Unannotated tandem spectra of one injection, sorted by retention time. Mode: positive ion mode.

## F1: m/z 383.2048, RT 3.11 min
Large | 156.138; 183.149
Medium | 184.151; 249.144
Small | 72.079; 141.090; 157.141; 178.123; 183.013; 183.075; 205.129; 229.048; 248.140; 301.046; 365.187; 381.192; 381.228; 383.201

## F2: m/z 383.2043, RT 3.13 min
Large | 156.138; 183.149
Medium | 184.152
Small | 156.177; 157.140; 167.067; 185.157; 205.088; 205.133; 225.115; 230.110; 247.134; 248.138; 265.136; 271.109; 376.241; 381.189; 381.227

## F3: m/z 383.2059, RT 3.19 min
Large | 156.138; 183.149
Medium | 157.142; 184.153; 205.133
Small | 95.060; 127.108; 136.066; 137.060; 143.120; 151.072; 153.091; 159.102; 249.063; 267.173; 320.835; 381.141; 383.203

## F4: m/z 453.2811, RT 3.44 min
Large | 451.267; 453.281
Medium | 252.089; 433.255; 435.274; 436.227
Small | 104.110; 147.012; 209.115; 223.003; 229.037; 247.105; 267.094; 279.172; 288.026; 295.064; 335.149; 409.212

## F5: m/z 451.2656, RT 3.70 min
Large | 451.266
Medium | 223.133; 244.116; 263.109; 335.185; 449.240
Small | 111.083; 123.048; 123.079; 175.077; 193.125; 197.092; 231.117; 237.049; 251.120; 289.139; 298.138; 345.208

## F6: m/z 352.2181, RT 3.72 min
Large | 352.219
Medium | 95.050; 101.064; 119.086; 133.095; 135.099; 139.117; 145.104; 151.075; 159.119; 167.105; 193.042; 235.097; 265.096; 307.113; 333.204; 334.207; 350.200

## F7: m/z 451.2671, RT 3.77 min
Large | 451.266
Medium | 105.071; 211.096; 251.128; 335.185; 393.218; 433.258; 449.250
Small | 105.036; 155.093; 183.027; 196.092; 197.131; 293.172; 304.046; 335.164; 401.152; 433.228

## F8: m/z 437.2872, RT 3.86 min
Large | 435.234; 435.270; 437.286
Medium | 181.055; 335.178; 356.078; 359.091; 377.185
Small | 116.014; 125.097; 131.088; 193.100; 215.148; 231.901; 277.106; 295.188; 336.210; 421.109

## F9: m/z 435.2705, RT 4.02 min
Large | 435.270
Medium | 111.089; 159.117; 231.124; 236.102; 246.093; 417.264; 419.259; 433.214; 433.258
Small | 107.085; 109.068; 133.070; 191.149; 302.201; 308.045; 335.184; 336.185

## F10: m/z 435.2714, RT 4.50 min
Large | 435.273
Medium | 167.067; 433.259
Small | 125.094; 133.107; 149.057; 187.153; 203.100; 227.128; 232.099; 245.134; 251.130; 317.168; 327.778; 347.148; 365.128; 416.272; 417.266

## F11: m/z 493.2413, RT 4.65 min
Large | 249.108; 493.241
Medium | 125.096; 153.096; 167.113; 196.017; 245.139; 250.113; 305.133; 306.137; 317.189; 491.301
Small | 123.079; 131.088; 135.067; 155.143; 195.153; 246.152

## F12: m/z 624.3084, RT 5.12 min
Large | 622.030
Medium | 477.988; 540.006; 624.308
Small | 209.079; 211.096; 227.131; 245.933; 309.950; 393.970; 415.969; 435.201; 437.209; 455.984; 475.997; 541.005; 558.017; 621.777

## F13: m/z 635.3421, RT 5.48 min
Large | 635.341
Medium | 125.093; 227.126; 249.110; 409.222; 447.235; 448.237; 475.232; 633.360
Small | 142.092; 163.110; 183.099; 205.120; 213.112; 277.224; 401.220; 439.216; 587.358

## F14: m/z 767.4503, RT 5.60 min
Large | 767.449
Medium | 227.125; 297.242; 437.214; 579.348; 765.437
Small | 99.044; 171.122; 211.092; 227.279; 298.247; 353.235; 399.175; 405.229; 435.234; 467.305; 623.326; 763.421

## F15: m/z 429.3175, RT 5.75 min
Large | 429.316
Medium | 225.113; 331.218; 347.186
Small | 97.101; 107.093; 111.085; 113.965; 131.976; 173.096; 185.136; 190.961; 218.114; 243.164; 287.157; 305.179; 325.327; 411.167

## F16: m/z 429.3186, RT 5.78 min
Large | 429.318
Medium | 97.064; 227.130; 288.167; 411.174
Small | 107.071; 153.072; 175.149; 180.982; 230.043; 239.092; 261.178; 287.164; 287.187; 324.330; 329.182; 331.212; 409.279

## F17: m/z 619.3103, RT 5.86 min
Large | 619.311
Medium | 227.127; 540.009
Small | 125.096; 163.111; 189.115; 331.951; 349.194; 351.960; 371.211; 393.972; 397.226; 415.967; 475.993; 477.983; 499.360; 541.010; 617.361

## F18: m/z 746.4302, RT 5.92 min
Large | 649.448
Medium | 650.452; 651.451
Small | 89.059; 125.097; 141.092; 227.125; 245.134; 273.180; 275.198; 335.156; 381.235; 385.291; 415.217; 553.327; 646.500; 652.457; 744.472

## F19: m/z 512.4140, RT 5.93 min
Large | 429.319; 430.323
Medium | 431.326
Small | 95.087; 125.099; 133.091; 136.112; 146.094; 164.084; 183.134; 192.945; 213.185; 229.144; 258.281; 321.085; 333.207; 341.184; 458.248

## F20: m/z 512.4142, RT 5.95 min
Large | 429.318; 430.323
Medium | 431.323
Small | 99.044; 135.080; 147.080; 156.079; 161.130; 171.964; 177.109; 179.108; 187.038; 189.111; 195.106; 229.150; 294.161; 299.124; 433.302

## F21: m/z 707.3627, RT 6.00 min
Large | 707.360
Medium | 365.133
Small | 139.081; 195.103; 195.146; 245.136; 263.128; 293.213; 309.279; 366.142; 367.141; 383.181; 587.407; 606.428; 607.430; 608.425; 705.386; 705.423

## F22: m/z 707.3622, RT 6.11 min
Large | 707.361
Medium | 607.430
Small | 107.087; 113.058; 133.072; 143.112; 184.070; 227.128; 227.199; 293.205; 383.182; 417.264; 587.412; 605.425; 606.427; 608.433; 704.422; 705.398

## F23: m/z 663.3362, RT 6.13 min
Large | 663.336
Small | 93.070; 184.071; 213.112; 227.130; 245.136; 302.280; 375.215; 400.258; 447.286; 454.335; 543.386; 544.391; 561.401; 562.404; 563.403; 564.403; 584.345

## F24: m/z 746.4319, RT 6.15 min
Large | 649.449
Medium | 650.452; 651.458
Small | 125.099; 151.073; 163.075; 189.122; 207.104; 227.127; 228.206; 275.131; 325.271; 365.199; 397.223; 427.213; 523.339; 645.460; 743.469

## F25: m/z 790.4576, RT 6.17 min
Large | 693.475; 694.477
Medium | 227.200; 695.484
Small | 125.096; 133.083; 139.112; 171.101; 183.100; 213.117; 367.243; 387.250; 405.224; 415.226; 688.522; 694.204; 695.407; 696.478

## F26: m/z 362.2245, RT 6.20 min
Large | 129.018; 139.003
Medium | 111.006; 157.014; 185.081
Small | 87.004; 97.068; 110.923; 130.022; 131.086; 134.069; 151.124; 158.015; 183.121; 195.103; 203.148; 216.031; 232.076

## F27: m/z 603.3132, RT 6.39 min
Large | 603.313
Small | 81.091; 97.064; 125.094; 159.106; 167.107; 171.098; 175.118; 207.133; 209.080; 227.127; 286.132; 329.319; 391.336; 397.221; 445.548; 483.360; 497.275

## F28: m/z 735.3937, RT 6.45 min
Large | 735.395
Small | 151.111; 161.098; 193.122; 245.136; 278.145; 321.201; 375.221; 403.260; 483.268; 519.320; 547.330; 615.439; 633.453; 634.458; 635.459; 732.446; 733.414

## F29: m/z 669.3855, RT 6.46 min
Large | 589.428
Medium | 184.073; 575.416; 590.433; 591.429; 667.419
Small | 142.939; 185.074; 187.109; 211.092; 221.225; 227.130; 283.169; 445.287; 466.332; 591.273; 603.304; 666.410

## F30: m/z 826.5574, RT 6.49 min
Large | 427.207; 823.446; 824.448; 826.562
Medium | 99.047; 109.098; 137.132; 151.104; 153.089; 227.128; 245.141; 267.192; 369.131; 399.243; 428.211; 471.238; 499.281; 791.454

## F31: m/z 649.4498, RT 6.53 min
Large | 649.449
Medium | 647.342
Small | 89.059; 129.089; 133.085; 167.105; 227.127; 253.191; 334.167; 351.168; 471.230; 527.398; 528.398; 607.357; 629.460; 647.248; 647.419; 647.548

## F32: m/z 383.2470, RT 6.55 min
Large | 107.071; 283.263; 324.322; 327.079; 369.125
Medium | 95.088; 123.046; 195.098; 195.119; 203.100; 251.050; 263.193; 296.304; 311.146; 321.128; 325.331; 370.157

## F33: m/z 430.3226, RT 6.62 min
Large | 311.294; 430.322
Medium | 309.278; 312.297
Small | 97.065; 104.111; 109.100; 133.086; 161.130; 163.111; 203.185; 211.150; 215.141; 245.067; 249.110; 310.283; 311.253; 400.753

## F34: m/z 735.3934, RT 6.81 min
Large | 735.394
Small | 110.128; 184.074; 195.098; 217.122; 227.128; 405.235; 545.347; 615.440; 616.429; 633.458; 634.458; 635.385; 635.461; 636.453; 637.464; 733.401; 733.455

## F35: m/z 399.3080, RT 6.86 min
Large | 296.295; 399.308
Medium | 175.014; 297.297; 309.276; 311.293
Small | 97.101; 114.091; 119.082; 124.997; 132.079; 147.114; 227.141; 231.082; 268.257; 287.132; 298.300; 299.311

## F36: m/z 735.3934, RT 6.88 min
Large | 735.391
Small | 105.070; 109.100; 147.114; 149.103; 172.110; 184.075; 211.161; 295.225; 381.176; 407.273; 455.239; 633.460; 634.458; 635.388; 635.458; 636.449; 733.444

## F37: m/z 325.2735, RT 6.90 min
Large | 186.221
Medium | 184.206
Small | 81.073; 93.067; 161.095; 187.204; 187.225; 191.105; 209.752; 215.142; 281.152; 283.803; 308.843; 310.293

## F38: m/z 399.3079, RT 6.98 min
Large | 399.308
Medium | 296.294; 311.293
Small | 95.088; 137.092; 137.134; 140.117; 144.991; 145.106; 169.044; 174.994; 226.169; 283.272; 297.299; 309.270; 312.299; 333.074; 397.375

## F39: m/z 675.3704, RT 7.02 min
Large | 675.372
Small | 109.101; 141.092; 149.098; 173.119; 183.110; 193.162; 209.120; 223.098; 227.127; 233.223; 243.214; 352.256; 491.374; 555.427; 672.471; 673.428; 673.472

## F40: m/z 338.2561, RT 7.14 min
Large | 224.128
Medium | 195.089; 225.131; 336.253
Small | 109.100; 136.112; 137.096; 150.091; 152.107; 153.107; 154.086; 154.115; 164.110; 182.115; 194.079; 226.135; 338.258

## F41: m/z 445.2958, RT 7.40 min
Large | 311.293
Medium | 312.298; 313.304
Small | 89.065; 93.072; 109.066; 109.100; 127.866; 138.113; 140.077; 178.117; 179.122; 185.131; 237.107; 313.268; 325.311; 442.883; 445.295

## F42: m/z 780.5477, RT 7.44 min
Large | 780.550
Small | 92.066; 95.087; 133.084; 201.116; 223.152; 227.130; 229.137; 243.208; 307.266; 309.170; 341.265; 359.129; 437.337; 449.300; 470.245; 777.518; 778.500

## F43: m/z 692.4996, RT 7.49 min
Large | 692.499
Small | 109.066; 184.073; 189.111; 209.077; 209.114; 211.096; 214.255; 227.128; 227.198; 311.289; 317.186; 327.202; 381.188; 507.152; 689.453; 690.433; 690.467

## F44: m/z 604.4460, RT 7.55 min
Large | 604.448
Medium | 89.060; 133.085; 149.099; 187.149; 225.260; 227.127; 249.107; 307.191; 529.405; 542.343
Small | 111.083; 177.114; 283.175; 346.186; 507.420; 573.397; 602.384

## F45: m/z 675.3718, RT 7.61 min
Large | 675.372
Small | 110.108; 133.085; 141.071; 143.105; 177.160; 184.070; 249.107; 250.186; 313.280; 335.184; 393.139; 426.356; 469.356; 483.368; 555.424; 673.424; 673.537

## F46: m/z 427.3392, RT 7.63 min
Large | 427.338
Medium | 324.325
Small | 95.085; 101.868; 107.085; 163.144; 175.149; 199.036; 217.156; 221.225; 226.220; 227.183; 229.165; 279.122; 311.292; 314.898; 325.330; 369.214

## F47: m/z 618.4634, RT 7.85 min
Large | 281.249; 317.174; 618.462
Medium | 121.101; 153.089; 183.061; 189.110; 227.130; 233.114; 279.159; 313.264; 317.144; 318.172; 423.360; 427.357; 455.994; 540.006; 615.416

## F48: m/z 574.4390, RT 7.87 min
Large | 574.438
Medium | 97.070; 109.101; 123.117; 127.043; 137.096; 179.101; 209.153; 213.111; 252.090; 277.180; 283.116; 291.115; 341.302; 415.270; 433.318; 543.387; 572.921

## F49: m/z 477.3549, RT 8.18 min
Large | 477.352
Medium | 153.052; 193.083
Small | 95.044; 124.048; 139.980; 143.102; 161.128; 169.098; 171.073; 191.072; 205.077; 256.302; 393.379; 417.301; 417.376; 444.363; 462.455

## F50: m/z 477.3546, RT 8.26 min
Large | 477.355
Medium | 474.355
Small | 107.081; 149.011; 149.027; 161.097; 167.069; 207.132; 221.143; 257.161; 351.293; 363.189; 475.311; 475.355

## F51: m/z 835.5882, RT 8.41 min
Large | 835.588
Medium | 107.082; 133.089; 173.084; 265.146; 283.265; 309.282; 353.233; 421.261; 435.215; 461.233; 579.359; 647.489; 831.532; 832.541; 833.573
Small | 156.110; 177.124

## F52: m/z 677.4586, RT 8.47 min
Large | 677.461
Medium | 227.127; 361.234; 421.218; 489.353; 505.351; 674.463; 675.477
Small | 163.115; 189.115; 211.095; 212.101; 239.084; 341.305; 362.236; 533.391; 551.337; 663.450

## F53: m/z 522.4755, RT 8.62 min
Large | 117.090; 163.112; 175.112; 250.145; 280.268; 408.281; 520.399
Medium | 85.102; 97.100; 109.073; 141.169; 145.104; 197.226; 255.268; 278.150; 296.102; 313.317; 519.389

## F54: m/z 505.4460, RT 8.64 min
Large | 85.099; 93.068; 99.117; 110.042; 117.091; 137.074; 149.098; 171.138; 177.124; 195.098; 211.058; 235.097; 277.096; 313.303; 417.183; 503.264; 503.357

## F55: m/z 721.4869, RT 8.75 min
Large | 721.487
Medium | 239.124; 465.245; 533.379; 719.484
Small | 127.068; 139.072; 207.137; 209.117; 211.096; 227.127; 245.156; 279.155; 347.224; 466.249; 505.347; 506.345; 718.496

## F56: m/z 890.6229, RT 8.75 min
Large | 890.625
Medium | 227.201; 228.203; 886.696; 887.570; 887.620; 888.623
Small | 229.205; 305.172; 307.262; 337.129; 363.178; 369.196; 473.362; 474.361; 617.438; 721.481; 827.578

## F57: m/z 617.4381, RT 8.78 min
Large | 617.437
Medium | 331.150; 333.169; 615.424
Small | 105.071; 109.100; 177.094; 177.131; 263.160; 309.277; 334.170; 334.211; 335.178; 359.179; 363.212; 364.217; 383.367; 615.587

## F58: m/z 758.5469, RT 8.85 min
Large | 758.547
Medium | 227.202; 755.603
Small | 211.093; 227.129; 228.205; 229.207; 230.211; 305.141; 309.279; 345.225; 401.226; 501.284; 502.286; 601.445; 755.515; 756.526; 756.597

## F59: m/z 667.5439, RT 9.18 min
Large | 667.545
Small | 111.079; 121.100; 125.058; 149.096; 163.146; 175.109; 183.116; 209.119; 279.157; 283.263; 284.264; 385.197; 385.232; 401.230; 415.203; 665.474; 665.528

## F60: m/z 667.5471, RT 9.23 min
Large | 667.548
Medium | 233.075; 665.497
Small | 101.070; 137.130; 145.102; 167.105; 180.155; 185.131; 203.132; 239.132; 267.119; 277.185; 284.264; 385.234; 386.197; 664.503; 665.730

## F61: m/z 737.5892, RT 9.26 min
Large | 737.593
Medium | 151.111; 159.115; 191.105; 223.134; 227.201; 234.148; 255.232; 279.161; 308.146; 361.233; 375.215; 401.231; 445.294; 485.290; 533.378; 735.454; 735.530

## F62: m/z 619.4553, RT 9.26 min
Large | 307.189; 617.477; 619.455
Medium | 219.061; 255.235; 277.144; 283.263; 305.169; 308.192; 317.173; 318.175; 333.208; 361.238; 435.339; 616.461
Small | 119.089; 185.131; 319.188

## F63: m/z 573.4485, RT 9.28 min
Large | 261.147; 573.447
Medium | 262.153; 275.163; 289.177; 291.196
Small | 89.059; 150.102; 225.186; 226.197; 263.158; 269.246; 287.167; 311.305; 319.190; 333.199; 412.360; 571.437

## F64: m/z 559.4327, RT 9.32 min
Large | 233.115; 559.433
Medium | 234.120; 263.162
Small | 90.973; 91.055; 113.058; 114.062; 125.092; 129.057; 141.054; 240.131; 251.134; 256.236; 323.154; 360.137; 495.222; 557.415

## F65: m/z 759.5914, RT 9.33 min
Large | 759.592
Small | 99.080; 101.068; 124.086; 125.097; 191.106; 251.129; 282.238; 307.264; 403.250; 431.279; 445.260; 447.271; 477.285; 756.530; 757.014; 757.556; 758.030

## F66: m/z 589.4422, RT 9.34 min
Large | 589.442
Medium | 145.100; 261.142; 275.162; 279.162; 305.174; 331.211; 333.205; 395.364; 396.367; 411.390; 587.450
Small | 159.118; 199.134; 292.197; 303.195; 332.233; 587.550

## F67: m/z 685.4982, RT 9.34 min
Large | 281.247; 401.228; 402.230; 685.498
Medium | 149.097; 227.128; 267.229; 309.279; 317.171; 347.218; 399.214; 431.276; 682.532; 683.480
Small | 163.108; 249.111; 359.222; 427.249

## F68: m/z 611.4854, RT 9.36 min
Large | 611.484
Medium | 329.210
Small | 149.094; 149.134; 153.089; 165.092; 228.204; 239.131; 259.169; 283.261; 301.139; 325.281; 327.194; 329.160; 330.213; 457.368; 458.374; 608.524

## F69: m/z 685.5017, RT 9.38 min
Large | 401.231; 685.503
Medium | 281.248; 402.234
Small | 121.100; 219.211; 267.232; 309.282; 317.175; 343.226; 347.220; 399.210; 403.237; 429.263; 431.275; 682.530; 683.490; 683.539

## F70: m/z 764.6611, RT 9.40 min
Large | 255.233; 283.262
Medium | 269.248; 284.266; 764.658
Small | 89.059; 133.087; 161.135; 195.101; 256.235; 270.252; 285.272; 297.277; 353.233; 449.285; 761.568; 762.506; 762.561

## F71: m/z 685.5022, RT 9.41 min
Large | 401.230; 685.502
Medium | 281.251; 347.220; 377.230; 399.214; 402.232; 431.275; 683.484
Small | 93.072; 179.106; 291.166; 317.172; 345.209; 361.239; 403.245; 411.361; 683.534

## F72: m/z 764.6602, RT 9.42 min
Large | 283.262
Medium | 255.231; 256.239; 269.249; 270.248; 284.265; 761.571
Small | 133.087; 137.100; 151.110; 159.121; 167.108; 297.279; 309.272; 389.257; 762.557; 762.744; 764.663

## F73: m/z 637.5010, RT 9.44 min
Large | 637.504
Medium | 635.493
Small | 109.105; 121.101; 125.098; 133.103; 151.112; 165.126; 167.106; 183.105; 193.156; 195.096; 211.143; 249.115; 261.118; 283.263; 346.225; 634.510

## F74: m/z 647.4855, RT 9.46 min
Large | 361.235; 647.486
Medium | 267.232; 281.248; 309.280; 310.282; 363.214; 645.479
Small | 181.084; 253.208; 269.241; 283.264; 305.138; 333.217; 361.197; 362.239; 364.218; 447.291

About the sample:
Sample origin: Homo sapiens
MS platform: maXis
Method: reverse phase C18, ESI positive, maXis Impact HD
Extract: methanol 100%
Side: Left
Clinical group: transplant recipients, chronic illness
Time: clinic visit
Material: hand skin swab
Treatment: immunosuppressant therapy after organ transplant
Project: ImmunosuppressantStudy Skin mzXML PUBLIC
